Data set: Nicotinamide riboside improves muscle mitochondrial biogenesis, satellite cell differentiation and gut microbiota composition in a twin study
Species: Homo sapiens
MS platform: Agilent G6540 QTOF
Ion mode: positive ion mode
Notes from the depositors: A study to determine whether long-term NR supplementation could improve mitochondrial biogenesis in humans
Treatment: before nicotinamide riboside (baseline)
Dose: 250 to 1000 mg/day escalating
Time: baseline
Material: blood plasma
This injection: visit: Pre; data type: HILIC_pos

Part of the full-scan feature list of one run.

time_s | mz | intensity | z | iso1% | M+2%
39 | 362.118 | 5.2e4 | 1 | 18 | 6
39 | 332.107 | 2.5e4 | - | - | -
39 | 850.667 | 2.1e4 | - | - | -
39 | 876.683 | 1.3e4 | 1 | 49 | -
39 | 874.668 | 1.2e4 | 1 | 56 | -
39 | 228.233 | 1.2e4 | 1 | 13 | -
39 | 100.076 | 8.8e3 | - | - | -
39 | 878.699 | 8.1e3 | 1 | 57 | -
39 | 181.073 | 7.0e3 | - | - | -
39 | 168.103 | 4.1e3 | - | - | -
39 | 169.098 | 3.5e3 | - | - | -
39 | 878.571 | 3.1e3 | - | - | -
39 | 902.700 | 3.0e3 | 1 | 85 | -
40 | 794.607 | 6.1e5 | 1 | 50 | -
40 | 792.592 | 3.7e5 | 1 | 51 | -
40 | 818.607 | 2.5e5 | 1 | 48 | -
40 | 791.579 | 9.2e4 | - | - | -
40 | 854.570 | 6.0e4 | 1 | 56 | -
40 | 816.591 | 5.5e4 | 1 | 54 | -
40 | 856.583 | 3.6e4 | 1 | 41 | -
40 | 846.637 | 2.1e4 | - | - | -
40 | 858.599 | 1.7e4 | - | - | -
40 | 860.615 | 1.4e4 | 1 | 54 | -
40 | 862.631 | 1.3e4 | 1 | 49 | -
40 | 844.620 | 1.1e4 | 1 | 54 | -
40 | 852.677 | 4.5e3 | - | - | -
40 | 1584.170 | 4.2e3 | - | - | -
40 | 810.603 | 1.9e6 | 1 | 46 | 20
40 | 834.602 | 8.1e5 | 1 | 50 | -
40 | 766.577 | 4.0e5 | 1 | 47 | -
40 | 768.591 | 3.2e5 | 1 | 41 | 18
40 | 832.587 | 3.0e5 | 1 | 49 | -
40 | 830.571 | 9.7e4 | 1 | 48 | -
40 | 764.559 | 3.9e4 | 1 | 45 | -
40 | 130.160 | 3.3e4 | - | - | -
40 | 1575.157 | 2.0e4 | 1 | 152 | -
40 | 828.554 | 1.1e4 | 1 | 60 | -
41 | 782.573 | 3.6e6 | 1 | 47 | -
41 | 806.573 | 2.2e6 | 1 | 49 | -
41 | 808.587 | 1.5e6 | 1 | 44 | -
41 | 1590.153 | 1.8e5 | 1 | 70 | 90
41 | 804.557 | 7.3e4 | 1 | 52 | -
41 | 742.577 | 6.5e4 | 1 | 43 | -
41 | 1596.192 | 3.2e4 | - | - | -
41 | 1586.126 | 2.9e4 | 1 | 87 | -
41 | 1550.153 | 1.7e4 | - | - | -
41 | 1552.159 | 1.5e4 | 1 | 70 | 68
41 | 784.587 | 1.7e6 | 1 | 42 | -
41 | 786.604 | 1.1e6 | 1 | 42 | 15
41 | 780.558 | 8.0e5 | 1 | 48 | -
41 | 1540.140 | 2.3e5 | 1 | 85 | -
41 | 1564.140 | 1.6e5 | 1 | 87 | 107
41 | 754.541 | 6.8e4 | 1 | 45 | -
41 | 1538.123 | 6.6e4 | 1 | 93 | -
41 | 184.074 | 3.1e4 | 1 | 5 | -
41 | 426.359 | 2.6e4 | 1 | 27 | -
41 | 1536.111 | 1.1e4 | 1 | 83 | -
41 | 1526.145 | 1.1e4 | 1 | 73 | 82
41 | 428.374 | 6.6e3 | - | - | -
41 | 125.001 | 5.4e3 | - | - | -
41 | 1525.134 | 5.2e3 | - | - | -
41 | 716.558 | 3.3e3 | 1 | 44 | -
41 | 1501.136 | 3.2e3 | - | - | -
41 | 1581.172 | 2.9e3 | 1 | 148 | -
42 | 758.573 | 5.1e6 | 1 | 46 | -
42 | 756.558 | 3.7e5 | 1 | 47 | -
42 | 732.557 | 3.1e5 | 1 | 40 | 18
42 | 1516.139 | 2.4e5 | 1 | 85 | 86
42 | 730.541 | 1.9e5 | 1 | 42 | -
42 | 772.590 | 6.1e4 | 1 | 49 | -
42 | 1514.120 | 4.6e4 | 1 | 84 | -
42 | 1490.117 | 3.3e4 | 1 | 74 | 55
42 | 400.343 | 2.5e4 | 1 | 25 | 5
42 | 1488.104 | 1.8e4 | 1 | 88 | -
42 | 1512.108 | 1.5e4 | 1 | 79 | -
42 | 398.327 | 1.2e4 | 1 | 24 | -
42 | 424.345 | 1.1e4 | - | - | -
42 | 1464.101 | 5.9e3 | - | - | -
42 | 1486.094 | 3.7e3 | 1 | 89 | -
42 | 1556.149 | 3.7e3 | 1 | 78 | -
42 | 1462.087 | 3.3e3 | - | - | -
42 | 719.569 | 3.2e3 | - | - | -
42 | 721.560 | 3.1e3 | - | - | -
43 | 370.296 | 9.3e4 | 1 | 22 | -
43 | 706.540 | 4.8e4 | 1 | 41 | 10
43 | 185.129 | 4.1e4 | 1 | 10 | -
43 | 195.123 | 3.3e4 | 1 | 12 | -
43 | 750.544 | 3.1e4 | 1 | 44 | -
43 | 372.311 | 2.4e4 | 1 | 23 | -
43 | 724.529 | 2.3e4 | 1 | 45 | -
43 | 704.524 | 2.2e4 | 1 | 46 | -
43 | 678.508 | 2.1e4 | 1 | 42 | 10
43 | 749.534 | 1.1e4 | - | - | -
43 | 394.295 | 8.0e3 | 1 | 27 | -
43 | 1508.108 | 6.7e3 | 1 | 77 | 92
43 | 212.150 | 5.1e3 | - | - | -
43 | 396.312 | 4.3e3 | - | - | -
43 | 1534.126 | 4.1e3 | 1 | 93 | -
43 | 1482.089 | 3.7e3 | 1 | 81 | 91
43 | 389.164 | 9.6e4 | 1 | 21 | 31
43 | 585.272 | 7.6e4 | 1 | 34 | 8
43 | 368.280 | 4.4e4 | 1 | 23 | -
43 | 1342.836 | 2.0e4 | 1 | 90 | 72
43 | 407.138 | 1.3e4 | - | - | -
43 | 792.582 | 1.1e4 | 1 | 48 | -
43 | 464.388 | 1.1e4 | 1 | 28 | -
43 | 122.097 | 9.5e3 | - | - | -
43 | 1366.835 | 9.5e3 | 1 | 77 | 90
43 | 392.280 | 9.0e3 | 1 | 28 | -
43 | 726.542 | 8.6e3 | - | - | -
43 | 151.097 | 7.7e3 | - | - | -
43 | 316.213 | 7.1e3 | - | - | -
43 | 722.514 | 5.8e3 | 1 | 47 | -
43 | 201.047 | 5.3e3 | - | - | -
43 | 650.477 | 5.0e3 | - | - | -
43 | 800.585 | 4.3e3 | - | - | -
43 | 583.256 | 3.9e3 | 1 | 56 | -
43 | 1394.864 | 3.3e3 | - | - | -
43 | 1390.835 | 3.3e3 | 1 | 97 | 97
44 | 344.280 | 9.3e4 | 1 | 21 | 2
44 | 764.525 | 3.5e4 | 1 | 49 | -
44 | 184.170 | 2.9e4 | 1 | 13 | -
44 | 356.280 | 1.9e4 | 1 | 23 | -
44 | 740.524 | 1.2e4 | 1 | 44 | -
44 | 128.108 | 4.4e3 | - | - | -
44 | 700.528 | 3.8e3 | 1 | 57 | -
44 | 1523.096 | 3.3e3 | 1 | 118 | -
45 | 342.264 | 1.0e5 | 1 | 21 | -
45 | 774.570 | 1.8e4 | 1 | 44 | 77
45 | 366.264 | 1.2e4 | 1 | 24 | -
45 | 136.112 | 4.0e3 | - | - | -
45 | 738.508 | 3.1e3 | 1 | 40 | -
45 | 142.159 | 3.0e3 | - | - | -
45 | 599.391 | 2.9e3 | - | - | -
45 | 114.092 | 1.9e4 | - | - | -
45 | 330.264 | 7.1e3 | 1 | 23 | -
45 | 238.064 | 5.2e3 | - | - | -
45 | 294.089 | 3.5e3 | - | - | -
45 | 230.085 | 2.9e3 | - | - | -
46 | 138.128 | 6.7e3 | - | - | -
46 | 716.526 | 3.4e3 | 1 | 49 | -
46 | 798.595 | 3.2e3 | - | - | -
46 | 340.255 | 1.4e4 | 1 | 21 | -
47 | 139.050 | 3.4e3 | - | - | -
47 | 125.108 | 3.2e3 | - | - | -
48 | 328.249 | 3.9e4 | 1 | 20 | -
48 | 633.256 | 3.7e3 | 1 | 44 | -
48 | 316.249 | 2.5e5 | 1 | 17 | 2
49 | 140.144 | 2.0e4 | 1 | 13 | -
49 | 682.364 | 4.2e3 | 1 | 35 | -
49 | 153.066 | 1.7e5 | 1 | 8 | 1
49 | 338.233 | 8.2e3 | 1 | 17 | -
49 | 310.311 | 3.7e3 | - | - | -
50 | 314.233 | 9.5e4 | 1 | 18 | -
50 | 146.081 | 8.7e3 | - | - | -
50 | 764.524 | 5.9e3 | - | - | -
50 | 438.379 | 5.1e3 | - | - | -
50 | 164.074 | 3.8e3 | - | - | -
50 | 86.060 | 3.4e3 | - | - | -
51 | 136.039 | 1.0e4 | - | - | -
51 | 174.149 | 5.8e4 | 1 | 9 | -
51 | 302.231 | 2.3e4 | 1 | 19 | 6
51 | 284.170 | 2.3e4 | 1 | 11 | -
51 | 267.144 | 1.3e4 | 1 | 12 | -
51 | 183.113 | 4.4e3 | - | - | -
51 | 442.352 | 4.4e3 | 1 | 44 | -
51 | 190.144 | 4.1e3 | - | - | -
51 | 158.154 | 3.3e3 | - | - | -
52 | 146.980 | 4.4e3 | - | - | -
52 | 223.118 | 3.6e3 | - | - | -
52 | 172.133 | 2.9e3 | - | - | -
52 | 336.063 | 2.1e4 | 1 | 19 | 39
52 | 116.070 | 1.7e4 | - | - | -
52 | 124.112 | 4.0e3 | - | - | -
53 | 184.170 | 1.0e5 | 1 | 12 | -
53 | 811.669 | 4.9e4 | 1 | 49 | -
53 | 813.681 | 2.0e4 | 1 | 41 | 13
54 | 312.217 | 1.9e4 | 1 | 23 | -
54 | 160.097 | 1.6e4 | 1 | 8 | -
54 | 809.651 | 1.1e4 | - | - | -
54 | 799.668 | 5.3e3 | 1 | 49 | 20
54 | 336.217 | 3.2e3 | - | - | -
54 | 785.652 | 2.9e4 | - | - | -
54 | 783.633 | 9.8e3 | - | - | -
54 | 601.265 | 8.9e3 | 1 | 47 | -
54 | 300.216 | 8.8e3 | 1 | 16 | -
54 | 156.138 | 7.5e3 | - | - | -
54 | 922.010 | 7.4e3 | 1 | 26 | -
54 | 416.336 | 3.7e3 | 1 | 23 | -
54 | 797.648 | 3.4e3 | 1 | 44 | -
55 | 121.051 | 7.1e3 | - | - | -
55 | 414.321 | 4.5e3 | 1 | 33 | -
55 | 301.119 | 4.1e3 | 1 | 21 | -
55 | 781.618 | 3.6e3 | - | - | -
56 | 757.621 | 2.2e4 | - | - | -
56 | 453.343 | 9.5e3 | 1 | 35 | 6
56 | 129.103 | 3.9e3 | - | - | -
56 | 755.605 | 3.7e3 | - | - | -
56 | 276.198 | 3.7e3 | 1 | 19 | -
56 | 145.097 | 3.4e3 | - | - | -
